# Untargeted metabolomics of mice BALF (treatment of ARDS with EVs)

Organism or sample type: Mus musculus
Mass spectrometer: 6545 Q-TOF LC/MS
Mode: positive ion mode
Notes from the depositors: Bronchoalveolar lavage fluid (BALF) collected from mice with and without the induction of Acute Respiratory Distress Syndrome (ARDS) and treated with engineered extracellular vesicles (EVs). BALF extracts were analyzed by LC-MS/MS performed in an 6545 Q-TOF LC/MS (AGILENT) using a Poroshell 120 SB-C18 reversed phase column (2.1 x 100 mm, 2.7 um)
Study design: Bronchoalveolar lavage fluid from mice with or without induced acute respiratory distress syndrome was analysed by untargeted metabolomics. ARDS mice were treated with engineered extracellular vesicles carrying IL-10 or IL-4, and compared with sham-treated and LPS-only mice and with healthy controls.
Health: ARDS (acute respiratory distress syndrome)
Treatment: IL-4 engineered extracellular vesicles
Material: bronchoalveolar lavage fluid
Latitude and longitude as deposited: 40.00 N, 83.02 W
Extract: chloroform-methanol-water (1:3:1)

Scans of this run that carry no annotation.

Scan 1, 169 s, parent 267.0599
84.9583 [100.00] 85.0073 [7.21] 118.9919 [32.86] 135.0146 [36.06] 136.0648 [31.84]
136.9316 [27.73] 154.8778 [96.53] 154.9436 [6.09] 162.9975 [55.22] 176.0318 [28.03]
176.0705 [3.21] 181.0007 [9.80] 181.8331 [6.18] 184.9125 [21.79] 188.9305 [47.71]
188.9593 [7.31] 188.9862 [49.76] 189.0144 [4.86] 216.8973 [31.35] 220.8772 [13.04]
221.9333 [8.03] 230.8988 [32.23] 234.9071 [55.91] 237.1321 [36.52] 237.1525 [13.72]
246.0110 [7.23] 248.9198 [37.11] 267.0628 [29.71]

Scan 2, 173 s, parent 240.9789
74.0226 [4.30] 108.9621 [3.02] 118.9220 [12.89] 126.0612 [5.13] 136.9308 [100.00]
196.9531 [4.33]

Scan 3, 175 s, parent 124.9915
56.9632 [12.40] 59.0078 [12.43] 60.9497 [19.95] 74.9293 [71.78] 75.0032 [43.19]
81.0005 [100.00] 84.9490 [28.39] 89.0175 [24.34] 90.0593 [3.85] 90.9983 [22.68]
92.9021 [23.33] 92.9485 [4.43] 92.9751 [19.87] 93.0113 [23.16] 107.0139 [22.94]

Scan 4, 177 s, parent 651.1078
80.9462 [9.32] 265.2254 [2.43] 288.0684 [4.62] 294.0385 [10.72] 312.0563 [5.22]
344.0203 [34.91] 346.0438 [9.56] 378.0245 [1.76] 414.7908 [13.70] 430.8622 [16.80]
490.7659 [14.67] 504.0546 [11.14] 518.8803 [2.93] 522.0679 [5.22] 555.7644 [2.60]
558.7885 [2.89] 593.2475 [3.07] 595.0886 [6.01] 632.9817 [3.41] 633.0958 [17.13]
633.1653 [8.07] 645.0345 [1.73] 651.1076 [100.00]

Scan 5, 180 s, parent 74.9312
74.9312 [100.00] 74.9584 [1.61] 74.9709 [1.59] 75.0024 [14.06] 75.0304 [1.87]
75.0449 [14.31] 75.0819 [10.97]

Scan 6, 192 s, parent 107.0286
56.9654 [2.75] 59.0059 [6.13] 62.9649 [6.52] 74.9316 [21.08] 75.0017 [3.82]
75.0265 [11.54] 77.0166 [25.32] 78.9979 [1.22] 87.9447 [3.50] 88.9533 [24.15]
88.9847 [2.79] 89.0160 [7.76] 89.0411 [32.57] 90.0401 [4.10] 93.0118 [4.65]
107.0291 [100.00]

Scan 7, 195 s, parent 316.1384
80.9471 [5.68] 83.0084 [2.32] 118.9210 [3.75] 135.9353 [2.99] 143.0295 [7.66]
143.1608 [2.87] 144.0914 [1.78] 154.0795 [10.69] 164.9290 [11.76] 167.0318 [9.70]
173.0384 [7.27] 196.0968 [49.15] 196.9463 [10.22] 201.0625 [28.15] 202.0694 [4.21]
214.8580 [6.08] 218.9296 [24.38] 218.9872 [3.24] 219.0994 [10.49] 220.2488 [2.85]
225.9533 [4.09] 226.9411 [5.29] 236.1236 [22.01] 242.8707 [3.64] 255.9979 [9.67]
257.8353 [3.14] 262.8786 [24.27] 265.8751 [6.83] 278.0954 [9.56] 280.1149 [22.58]
280.8442 [7.81] 283.9318 [3.15] 298.1302 [14.37] 298.8942 [14.04] 313.1897 [3.04]
316.1386 [100.00]

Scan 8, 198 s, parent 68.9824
68.0519 [11.65] 69.0334 [100.00]

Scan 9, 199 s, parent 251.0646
82.9460 [10.11] 135.0161 [19.18] 196.8552 [12.16] 196.8921 [0.92] 200.8011 [4.60]
200.9242 [2.08] 212.8533 [1.50] 218.9298 [6.66] 220.1225 [2.46] 220.8633 [1.56]
232.8305 [12.96] 232.9188 [25.05] 233.0204 [5.11] 233.1951 [18.13] 233.2514 [1.45]
233.8740 [9.12] 241.8661 [7.07] 241.9827 [4.52] 251.0658 [100.00]

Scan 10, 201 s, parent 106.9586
59.0082 [72.12] 60.9852 [9.78] 70.9788 [5.71] 74.9316 [95.56] 75.0018 [100.00]
75.0249 [4.52] 77.0165 [17.31] 78.9856 [4.20] 88.9088 [3.09] 88.9525 [6.35]
89.0178 [39.26]

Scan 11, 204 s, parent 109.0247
58.9524 [8.03] 76.9284 [91.50] 79.0135 [10.84] 90.9798 [88.77] 95.0079 [7.21]
107.0079 [14.55] 109.0243 [100.00]

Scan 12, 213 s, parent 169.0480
59.9283 [6.08] 84.0457 [12.49] 90.9017 [4.80] 94.9589 [3.11] 106.9584 [3.98]
118.9219 [95.21] 124.9056 [19.20] 126.0300 [8.52] 133.0221 [9.43] 136.8834 [5.26]
136.9319 [100.00] 138.0667 [3.89] 138.9485 [5.48] 150.9899 [6.71] 152.0124 [17.63]
169.0463 [19.25]
